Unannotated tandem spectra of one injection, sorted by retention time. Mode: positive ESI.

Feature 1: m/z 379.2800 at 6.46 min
(379.276,100)
(377.271,18)
(208.200,15)
(234.178,11)
(279.231,9)
(377.322,8)
(264.045,8)
(95.050,7)
(189.107,6)
(210.141,6)
(333.204,5)
(345.269,5)
(359.306,5)
(295.217,4)
(313.187,4)
(313.211,4)
(360.282,4)
(159.075,4)
(236.143,4)
(323.240,4)
(125.083,4)
(236.190,4)
(172.111,4)
(245.185,4)
(302.210,4)
(361.276,4)
(278.211,4)
(296.219,4)

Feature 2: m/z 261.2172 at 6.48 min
(261.219,100)
(243.210,9)
(245.223,9)
(215.126,8)
(137.133,7)
(243.160,6)
(201.159,6)
(109.102,6)
(163.137,6)
(163.112,5)
(233.229,4)
(121.103,4)
(94.074,4)
(93.069,4)
(244.210,3)
(135.112,3)
(148.039,3)
(81.072,3)
(91.052,3)
(225.104,3)
(173.122,3)
(149.108,3)
(123.106,3)
(133.094,3)
(161.126,2)
(175.133,2)
(174.136,2)
(127.102,2)

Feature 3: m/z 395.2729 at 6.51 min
(395.272,100)
(279.155,15)
(377.304,15)
(153.053,13)
(393.276,8)
(172.025,7)
(280.153,7)
(239.111,6)
(265.145,6)
(225.098,5)
(189.115,5)
(378.288,4)
(393.195,4)
(277.210,4)
(105.067,4)
(116.054,4)
(225.132,4)
(172.167,3)
(179.142,3)
(337.273,3)
(229.129,3)
(167.072,3)
(133.063,3)
(251.204,3)
(226.182,3)
(162.062,3)
(220.223,3)
(250.229,3)

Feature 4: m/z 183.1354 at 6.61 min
(183.137,100)
(165.084,8)
(137.137,6)
(91.057,5)
(112.037,5)
(113.048,5)
(141.059,4)

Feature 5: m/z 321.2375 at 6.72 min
(145.084,100)
(305.245,78)
(321.235,75)
(303.213,48)
(201.146,40)
(89.021,12)
(247.154,12)
(146.092,10)
(319.223,9)
(304.222,7)
(269.218,7)
(303.155,7)
(163.151,6)
(229.143,6)
(191.088,4)
(281.249,4)
(179.104,4)
(287.233,3)
(221.066,3)
(109.099,3)
(133.092,3)
(235.149,3)
(151.120,3)
(305.141,3)
(319.166,3)
(202.141,3)
(217.146,3)
(121.101,2)

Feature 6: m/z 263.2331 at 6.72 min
(263.230,100)
(245.218,26)
(246.231,17)
(91.055,15)
(163.142,13)
(245.188,13)
(109.098,11)
(173.134,10)
(95.086,10)
(133.100,9)
(149.131,9)
(161.115,8)
(95.075,8)
(162.110,8)
(110.105,8)
(135.114,8)
(203.152,8)
(123.105,7)
(147.119,7)
(235.254,6)
(243.211,6)
(175.142,6)
(177.143,6)
(247.210,6)
(135.099,6)
(245.140,6)
(177.161,5)
(190.106,4)

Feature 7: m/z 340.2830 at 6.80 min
(293.210,100)
(283.259,79)
(163.079,45)
(298.267,43)
(263.242,41)
(338.107,37)
(280.271,34)
(294.214,33)
(245.227,26)
(104.068,26)
(293.115,21)
(338.295,20)
(293.165,20)
(133.084,17)
(323.239,17)
(299.278,15)
(105.030,14)
(121.103,14)
(253.158,14)
(282.127,14)
(95.081,13)
(194.129,13)
(265.211,13)
(177.151,13)
(246.236,13)
(324.278,12)
(183.135,12)
(224.106,12)

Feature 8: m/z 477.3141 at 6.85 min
(477.315,100)
(335.214,74)
(247.127,67)
(336.209,17)
(248.129,14)
(317.207,14)
(417.285,9)
(318.215,8)
(183.097,8)
(291.181,7)
(319.221,7)
(418.300,7)
(319.171,6)
(317.176,6)
(293.217,5)
(337.230,5)
(177.061,5)
(475.325,5)
(150.133,5)
(173.082,4)
(181.060,4)
(459.310,4)
(207.094,4)
(249.137,4)
(217.105,4)
(193.126,4)
(112.940,4)
(163.074,4)

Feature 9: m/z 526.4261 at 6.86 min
(526.425,100)
(509.403,61)
(510.405,17)
(327.198,13)
(133.077,11)
(450.350,10)
(213.141,9)
(215.125,8)
(508.383,8)
(328.204,7)
(177.115,7)
(277.218,6)
(212.146,6)
(89.056,6)
(506.335,6)
(510.312,6)
(524.368,5)
(511.420,5)
(293.215,5)
(174.122,5)
(299.257,5)
(351.239,4)
(511.377,4)
(239.136,4)
(324.243,4)
(227.114,4)
(279.212,4)
(523.316,4)

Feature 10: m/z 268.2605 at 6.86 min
(268.259,100)
(128.107,10)
(215.180,7)
(233.208,6)
(177.132,6)
(173.127,6)
(205.199,6)
(135.119,5)
(100.074,5)
(133.110,5)
(155.113,5)
(212.198,5)
(187.100,4)
(245.044,4)
(197.151,4)
(249.208,4)
(197.967,4)
(184.137,3)
(127.106,3)
(166.122,3)
(251.208,3)
(249.152,2)
(195.162,2)
(231.120,2)

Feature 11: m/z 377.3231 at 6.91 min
(195.120,100)
(177.110,34)
(133.083,18)
(375.239,13)
(375.306,11)
(96.043,11)
(295.221,11)
(107.072,10)
(271.268,10)
(196.114,10)
(261.216,9)
(361.228,8)
(359.263,8)
(313.215,8)
(114.874,7)
(117.091,7)
(361.319,7)
(134.089,7)
(173.092,6)
(253.190,6)
(137.048,6)
(150.126,6)
(203.081,6)
(111.111,6)
(173.126,6)
(85.098,6)
(217.183,6)
(244.163,6)

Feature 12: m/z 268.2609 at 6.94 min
(251.183,100)
(251.228,88)
(109.099,88)
(163.145,87)
(233.222,74)
(236.140,74)
(223.196,70)
(233.190,67)
(155.110,63)
(165.131,63)
(97.102,50)
(95.080,47)
(213.154,45)
(107.081,43)
(233.244,43)
(83.083,43)
(93.066,43)
(207.094,40)
(123.116,39)
(129.101,39)
(251.159,39)
(241.041,38)
(163.110,36)
(169.152,35)
(249.108,35)
(251.122,35)
(149.132,34)
(231.214,34)

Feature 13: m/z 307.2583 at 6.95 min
(307.260,100)
(305.250,26)
(151.143,17)
(91.043,13)
(121.101,13)
(277.210,12)
(196.139,11)
(95.077,11)
(195.136,10)
(291.159,10)
(179.180,10)
(291.201,10)
(280.245,10)
(83.085,9)
(176.111,9)
(182.119,9)
(279.253,9)
(121.953,9)
(289.264,9)
(123.115,9)
(193.064,8)
(181.124,8)
(289.233,8)
(175.143,8)
(191.167,8)
(119.078,8)
(123.074,8)
(163.079,8)

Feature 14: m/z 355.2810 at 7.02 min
(355.279,100)
(245.227,18)
(263.233,15)
(339.283,13)
(95.086,8)
(245.192,4)
(317.201,4)
(337.279,4)
(121.103,4)
(243.208,4)
(312.265,4)
(278.288,4)
(223.164,3)
(338.263,3)
(181.150,3)
(269.151,3)
(163.129,3)
(251.143,3)
(119.088,3)
(233.225,3)
(339.239,3)
(229.181,3)
(299.256,3)
(279.233,3)
(183.104,3)
(90.052,3)
(281.211,3)
(353.247,3)

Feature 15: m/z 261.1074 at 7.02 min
(261.106,100)
(245.225,16)
(259.206,9)
(149.132,8)
(137.134,7)
(133.097,7)
(147.116,6)
(125.098,6)
(113.068,5)
(238.115,4)
(169.153,4)
(123.097,4)
(109.085,3)
(245.198,2)
(233.164,2)

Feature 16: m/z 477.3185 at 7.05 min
(477.314,100)
(335.216,70)
(249.142,53)
(247.128,40)
(183.096,29)
(143.109,24)
(125.095,18)
(336.219,18)
(337.225,14)
(317.199,12)
(475.331,11)
(337.248,9)
(182.120,9)
(417.285,9)
(263.168,9)
(123.072,8)
(221.105,8)
(277.219,7)
(301.204,7)
(458.332,7)
(235.197,7)
(461.340,7)
(249.236,6)
(291.201,6)
(335.164,6)
(168.130,6)
(339.212,6)
(475.290,6)

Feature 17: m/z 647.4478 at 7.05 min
(647.448,100)
(247.128,89)
(645.429,62)
(251.123,46)
(547.352,42)
(351.209,36)
(353.217,33)
(548.357,25)
(317.200,23)
(491.331,23)
(335.221,21)
(293.208,20)
(248.130,19)
(337.108,19)
(221.113,17)
(277.214,17)
(318.200,16)
(207.100,16)
(97.065,15)
(319.220,15)
(349.194,15)
(195.089,15)
(644.441,13)
(279.224,13)
(475.312,13)
(336.215,12)
(461.296,12)
(492.335,12)

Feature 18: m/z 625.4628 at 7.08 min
(295.224,100)
(277.215,59)
(293.206,25)
(189.111,20)
(296.227,18)
(173.116,17)
(279.234,16)
(213.145,16)
(311.210,14)
(171.101,13)
(135.116,12)
(325.192,12)
(417.335,11)
(278.212,11)
(622.419,11)
(313.238,10)
(605.448,10)
(165.121,10)
(179.135,10)
(280.266,9)
(623.445,9)
(108.085,9)
(291.204,9)
(297.229,9)
(310.237,8)
(279.193,8)
(91.050,8)
(193.156,8)

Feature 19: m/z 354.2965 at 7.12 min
(90.053,100)
(354.295,95)
(265.244,11)
(247.238,7)
(95.083,7)
(135.116,7)
(336.288,7)
(352.278,6)
(248.241,4)
(123.118,4)
(336.320,3)
(177.158,3)
(352.323,3)
(91.052,3)
(109.102,3)
(338.335,3)
(103.075,3)
(179.143,3)
(352.219,3)
(337.273,3)
(88.038,2)
(339.213,2)
(165.161,2)
(84.082,2)
(245.223,2)
(308.305,2)
(205.131,2)
(266.248,2)

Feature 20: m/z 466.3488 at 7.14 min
(277.214,100)
(279.230,64)
(189.108,47)
(154.117,44)
(188.128,42)
(195.136,37)
(464.317,37)
(295.223,33)
(109.102,30)
(213.146,30)
(189.085,30)
(293.209,27)
(177.125,23)
(171.085,22)
(296.234,22)
(95.082,22)
(352.274,22)
(152.106,21)
(263.205,20)
(153.117,20)
(196.144,20)
(280.238,20)
(153.098,19)
(155.097,19)
(297.243,19)
(259.198,19)
(150.066,18)
(178.121,17)

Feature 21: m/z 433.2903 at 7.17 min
(433.286,100)
(431.295,12)
(317.204,7)
(277.207,4)
(245.224,3)
(211.132,3)
(417.330,3)
(195.100,3)
(200.121,3)
(413.281,3)
(135.117,2)
(121.100,2)
(163.154,2)
(161.123,2)
(181.081,2)
(417.296,2)
(151.119,2)
(263.220,2)
(261.186,2)
(105.056,2)
(118.023,2)
(320.205,2)
(416.374,2)
(279.107,2)
(296.254,2)
(294.214,2)
(320.181,2)
(379.328,2)

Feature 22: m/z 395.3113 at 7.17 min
(393.316,100)
(395.307,83)
(377.303,52)
(295.233,36)
(161.131,21)
(294.204,19)
(393.187,19)
(165.154,14)
(167.095,14)
(135.113,13)
(171.089,13)
(177.130,13)
(149.089,13)
(97.099,12)
(278.220,12)
(100.108,12)
(123.103,12)
(243.200,12)
(146.120,11)
(115.075,11)
(245.209,11)
(255.221,11)
(263.086,10)
(375.234,10)
(234.191,10)
(279.238,10)
(107.039,10)
(359.263,10)

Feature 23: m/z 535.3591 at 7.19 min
(207.133,100)
(535.354,65)
(253.101,48)
(298.135,44)
(533.343,24)
(267.158,21)
(249.139,17)
(207.087,16)
(533.303,14)
(208.138,13)
(254.111,11)
(267.131,10)
(251.121,9)
(208.100,8)
(250.148,8)
(268.165,7)
(321.233,7)
(238.184,6)
(295.210,6)
(532.442,6)
(278.249,6)
(516.409,6)
(300.138,6)
(275.199,6)
(251.084,6)
(520.313,6)
(139.155,6)
(206.104,6)

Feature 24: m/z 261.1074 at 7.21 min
(261.111,100)
(245.225,5)
(91.049,5)
(189.158,4)
(162.132,3)
(120.079,3)
(141.118,3)
(244.195,3)
(171.099,3)
(179.177,2)
(203.126,2)

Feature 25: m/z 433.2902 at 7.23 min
(317.201,100)
(172.123,81)
(282.277,80)
(125.093,59)
(161.130,56)
(319.188,55)
(167.063,52)
(137.096,42)
(431.275,41)
(267.963,40)
(277.206,40)
(399.326,40)
(301.253,38)
(333.115,38)
(288.192,37)
(320.222,37)
(415.311,34)
(177.132,34)
(139.103,31)
(150.127,31)
(211.155,31)
(431.319,31)
(150.068,31)
(301.199,31)
(415.277,30)
(274.184,30)
(318.214,29)
(192.143,29)

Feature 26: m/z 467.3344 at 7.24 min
(277.211,100)
(173.114,81)
(177.129,81)
(295.222,71)
(467.332,58)
(109.099,56)
(213.145,55)
(195.131,53)
(311.290,51)
(279.239,51)
(465.328,51)
(368.335,44)
(297.246,40)
(149.130,38)
(296.225,38)
(189.110,36)
(155.104,34)
(275.193,33)
(119.084,30)
(125.100,30)
(111.082,28)
(326.240,27)
(125.077,26)
(298.252,24)
(189.134,24)
(142.092,23)
(188.128,23)
(154.123,23)

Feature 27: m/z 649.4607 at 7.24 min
(649.454,100)
(647.450,97)
(221.112,86)
(195.094,65)
(351.214,64)
(251.119,64)
(365.125,55)
(321.232,39)
(337.105,36)
(319.216,36)
(646.440,32)
(337.223,26)
(336.216,22)
(335.205,19)
(249.146,17)
(334.197,16)
(277.221,15)
(353.226,15)
(281.135,15)
(171.098,15)
(196.106,15)
(351.146,15)
(235.128,14)
(353.174,14)
(263.106,12)
(234.120,12)
(290.214,12)
(296.206,12)

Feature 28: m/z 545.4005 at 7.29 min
(545.399,100)
(295.223,5)
(293.209,5)
(339.281,5)
(543.337,4)
(233.117,4)
(229.151,4)
(207.096,3)
(245.209,3)
(528.446,3)
(231.163,3)
(267.165,3)
(543.374,3)
(109.091,3)
(312.238,3)
(253.180,3)
(269.128,3)
(528.400,3)
(117.025,3)
(508.328,2)
(258.176,2)
(195.101,2)
(266.145,2)
(282.109,2)
(500.397,2)
(526.378,2)
(529.445,2)
(203.130,2)

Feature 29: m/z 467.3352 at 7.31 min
(277.213,100)
(295.226,91)
(173.117,66)
(279.225,64)
(109.098,49)
(154.123,39)
(155.107,37)
(278.215,34)
(188.121,30)
(467.332,27)
(296.228,27)
(95.084,23)
(189.111,23)
(186.111,21)
(189.127,21)
(153.091,19)
(213.138,19)
(177.120,18)
(297.232,18)
(137.097,17)
(195.135,17)
(179.139,16)
(172.132,16)
(152.104,14)
(448.333,14)
(298.245,13)
(127.108,13)
(174.122,13)

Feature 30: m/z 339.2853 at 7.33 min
(339.284,100)
(337.102,24)
(265.256,6)
(93.069,6)
(263.224,5)
(337.006,4)
(149.127,4)
(187.135,4)
(295.220,3)
(135.117,3)
(247.222,3)
(97.090,3)
(284.207,3)
(285.140,3)
(165.164,3)
(305.222,3)
(135.043,2)
(321.206,2)
(155.105,2)
(165.123,2)
(285.279,2)
(207.105,2)
(126.132,2)
(128.113,2)
(149.110,2)
(153.105,2)
(222.202,2)
(238.166,2)

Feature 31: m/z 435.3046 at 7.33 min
(435.304,100)
(319.223,19)
(295.223,9)
(433.321,9)
(279.230,9)
(277.204,8)
(433.288,8)
(98.104,7)
(419.349,7)
(320.249,6)
(133.084,6)
(304.214,6)
(165.118,5)
(161.130,5)
(339.334,5)
(417.335,5)
(276.228,5)
(199.138,5)
(285.280,4)
(173.116,4)
(189.104,4)
(239.127,4)
(306.229,4)
(196.153,4)
(217.146,4)
(401.345,4)
(321.245,4)
(163.117,4)

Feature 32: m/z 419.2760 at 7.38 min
(275.198,100)
(399.316,12)
(167.071,12)
(145.097,11)
(303.229,11)
(417.325,10)
(417.275,10)
(274.179,9)
(401.288,9)
(248.196,9)
(259.231,9)
(339.271,9)
(393.256,9)
(302.194,9)
(247.200,9)
(401.330,8)
(97.064,8)
(417.347,8)
(133.076,8)
(152.981,8)
(253.134,8)
(210.150,7)
(354.040,7)
(118.079,7)
(167.105,7)
(183.118,7)
(193.163,7)
(209.159,7)

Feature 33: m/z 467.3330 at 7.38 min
(188.125,100)
(154.119,93)
(295.224,53)
(277.215,49)
(279.225,36)
(155.106,30)
(189.132,22)
(465.372,18)
(137.130,18)
(465.286,17)
(165.127,14)
(111.079,14)
(185.119,14)
(121.100,14)
(155.127,14)
(295.191,13)
(297.241,13)
(156.134,13)
(215.133,13)
(281.246,12)
(320.230,12)
(173.117,11)
(464.252,11)
(183.133,11)
(349.166,11)
(128.139,11)
(280.235,10)
(133.094,10)

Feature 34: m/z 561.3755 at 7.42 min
(561.376,100)
(267.153,60)
(249.143,43)
(207.131,26)
(251.124,21)
(335.220,21)
(268.164,16)
(207.097,13)
(250.149,11)
(501.347,10)
(298.140,8)
(208.136,7)
(559.391,6)
(559.457,6)
(265.138,6)
(266.145,6)
(558.351,5)
(260.161,5)
(251.189,5)
(559.346,5)
(558.323,4)
(559.321,4)
(337.217,4)
(545.386,4)
(171.074,4)
(176.130,4)
(295.215,3)
(322.206,3)

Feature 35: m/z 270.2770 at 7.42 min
(270.275,100)
(251.234,13)
(233.223,11)
(97.103,5)
(186.184,5)
(209.188,4)
(252.241,4)
(139.108,4)
(109.101,4)
(111.071,3)
(149.123,3)
(140.113,3)
(181.160,3)
(97.062,3)
(167.152,3)
(143.102,3)
(93.067,2)
(123.113,2)
(251.174,2)
(213.175,2)
(101.045,2)
(116.103,2)
(121.107,2)
(83.086,2)
(153.134,2)
(205.184,2)
(150.130,2)
(155.099,2)

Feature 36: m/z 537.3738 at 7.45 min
(265.141,100)
(240.151,83)
(535.360,53)
(537.374,36)
(522.418,35)
(177.166,26)
(534.351,24)
(258.160,21)
(189.119,20)
(253.100,19)
(534.408,19)
(253.143,18)
(109.103,17)
(191.097,17)
(207.138,17)
(81.066,16)
(239.129,16)
(321.272,16)
(254.118,15)
(267.141,14)
(276.129,14)
(349.265,14)
(83.005,13)
(191.090,13)
(339.292,13)
(199.171,13)
(117.071,13)
(335.270,13)

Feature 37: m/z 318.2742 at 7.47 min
(318.273,100)
(150.062,5)
(95.084,4)
(252.916,3)
(179.082,2)
(299.198,2)
(142.846,1)
(169.798,1)
(264.219,1)

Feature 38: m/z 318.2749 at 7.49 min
(318.273,100)
(149.056,10)
(151.054,9)
(244.157,8)
(107.056,7)
(145.085,7)
(276.221,6)
(260.204,6)
(300.271,6)
(150.064,4)

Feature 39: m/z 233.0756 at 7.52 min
(233.078,100)
(179.106,10)
(107.090,7)

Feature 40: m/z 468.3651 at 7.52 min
(154.121,100)
(263.233,52)
(277.224,50)
(295.218,46)
(188.119,46)
(466.332,38)
(293.173,31)
(189.114,27)
(281.241,26)
(293.210,24)
(125.094,24)
(297.247,23)
(171.097,22)
(279.235,22)
(155.105,21)
(211.101,20)
(109.097,20)
(163.108,20)
(173.115,20)
(183.134,19)
(298.276,18)
(99.080,18)
(448.390,17)
(173.102,17)
(299.253,16)
(466.364,16)
(125.059,16)
(251.176,16)

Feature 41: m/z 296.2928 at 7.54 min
(296.293,100)
(277.215,13)
(279.226,4)
(128.107,4)
(247.246,3)
(97.096,2)
(179.137,2)
(95.082,2)
(100.073,2)
(183.137,2)
(189.110,2)
(257.243,2)
(107.088,2)
(231.204,2)
(265.243,2)
(254.286,2)
(212.197,2)
(151.105,2)
(259.205,2)
(99.083,1)
(147.080,1)
(280.236,1)
(179.117,1)
(95.067,1)
(107.049,1)
(195.171,1)
(278.203,1)
(111.076,1)

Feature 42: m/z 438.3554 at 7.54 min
(438.352,100)
(293.214,35)
(421.360,27)
(191.099,17)
(277.214,16)
(295.214,15)
(306.196,14)
(324.250,14)
(364.296,14)
(141.128,13)
(189.168,12)
(280.239,12)
(421.284,12)
(166.122,12)
(278.203,12)
(419.332,11)
(325.257,11)
(174.117,10)
(357.289,10)
(436.345,10)
(254.181,10)
(338.263,10)
(149.134,10)
(180.145,10)
(297.204,10)
(108.044,10)
(226.089,10)
(314.264,10)

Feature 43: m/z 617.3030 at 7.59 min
(617.304,100)
(315.087,26)
(614.435,18)
(615.427,17)
(339.163,15)
(269.132,13)
(337.245,13)
(339.291,12)
(615.465,12)
(277.208,12)
(259.035,11)
(293.174,11)
(309.210,11)
(279.232,10)
(615.315,10)
(389.156,10)
(315.058,10)
(191.094,9)
(306.208,9)
(321.259,9)
(175.111,9)
(321.288,9)
(319.201,9)
(337.127,9)
(340.181,8)
(182.116,8)
(322.171,8)
(193.077,8)

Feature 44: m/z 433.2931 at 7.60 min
(303.226,100)
(275.195,47)
(289.209,36)
(304.224,34)
(153.042,17)
(109.098,9)
(415.288,7)
(278.211,7)
(275.152,7)
(276.190,6)
(277.212,6)
(153.089,6)
(431.296,6)
(234.179,6)
(290.201,6)
(415.852,6)
(97.096,6)
(179.101,6)
(131.076,6)
(264.193,6)
(155.105,6)
(263.231,6)
(153.062,5)
(205.173,5)
(137.102,5)
(133.097,5)
(308.245,5)
(163.098,5)

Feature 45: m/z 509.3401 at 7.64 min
(507.363,100)
(335.256,71)
(279.242,60)
(339.292,60)
(123.077,52)
(213.141,50)
(507.287,49)
(210.178,44)
(149.102,42)
(167.059,38)
(493.404,36)
(211.136,36)
(125.089,34)
(491.373,34)
(239.123,34)
(155.105,33)
(335.232,33)
(493.381,33)
(215.080,31)
(245.188,31)
(229.139,31)
(365.224,31)
(467.199,30)
(233.079,29)
(234.184,29)
(126.041,28)
(169.109,28)
(346.166,28)

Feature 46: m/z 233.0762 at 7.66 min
(233.076,100)
(156.050,11)

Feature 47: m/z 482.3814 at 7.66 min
(168.137,100)
(202.145,24)
(293.211,20)
(161.132,18)
(151.105,16)
(169.141,16)
(186.135,16)
(109.099,16)
(276.205,14)
(125.093,14)
(158.111,13)
(480.364,13)
(197.170,12)
(187.099,11)
(480.267,11)
(181.100,11)
(110.050,10)
(167.072,10)
(331.740,10)
(81.068,10)
(189.096,10)
(245.158,10)
(182.111,10)
(167.112,10)
(199.082,10)
(291.199,10)
(254.195,9)
(285.146,9)

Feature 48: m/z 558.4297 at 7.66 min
(227.160,100)
(228.163,19)
(209.150,18)
(306.205,7)
(127.107,5)
(229.167,4)
(558.426,4)
(153.091,3)
(151.110,3)
(141.068,3)
(242.206,3)
(227.091,3)
(141.091,3)
(91.056,3)
(181.121,3)
(225.143,3)
(274.200,3)
(291.193,3)
(243.162,3)
(279.210,3)
(539.415,3)
(210.161,2)
(273.139,2)
(313.281,2)
(177.127,2)
(245.137,2)
(263.151,2)
(207.111,2)

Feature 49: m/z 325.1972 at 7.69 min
(325.195,100)
(265.247,45)
(251.237,35)
(283.267,30)
(210.184,29)
(279.227,21)
(306.281,17)
(199.171,15)
(121.099,14)
(224.198,14)
(149.130,12)
(284.266,11)
(213.183,11)
(307.286,10)
(113.124,9)
(95.077,9)
(305.241,9)
(279.201,9)
(196.186,9)
(323.280,8)
(247.217,8)
(185.155,8)
(227.187,8)
(109.101,7)
(141.089,7)
(233.226,7)
(125.053,6)
(100.080,6)

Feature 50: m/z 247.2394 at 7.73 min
(247.235,100)
(124.085,16)
(177.164,11)
(149.137,11)
(230.136,8)
(95.087,7)
(177.137,7)
(121.100,6)
(228.159,6)
(175.146,5)

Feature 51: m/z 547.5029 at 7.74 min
(529.487,100)
(547.504,73)
(265.231,60)
(277.211,46)
(335.226,42)
(307.157,41)
(265.254,41)
(307.261,38)
(267.116,36)
(269.213,35)
(545.387,34)
(251.196,34)
(436.332,34)
(545.327,31)
(261.212,31)
(280.235,30)
(530.491,30)
(531.444,30)
(313.266,29)
(269.178,28)
(264.130,28)
(295.226,28)
(377.255,28)
(293.195,27)
(279.231,27)
(433.259,27)
(176.141,26)
(251.169,25)

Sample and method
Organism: Homo sapiens
Mass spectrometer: maXis
Treatment: decomposition of donor body outdoors
Method: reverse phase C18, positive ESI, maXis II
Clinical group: deceased
Extract: 80% methanol
Material: skin swab
Data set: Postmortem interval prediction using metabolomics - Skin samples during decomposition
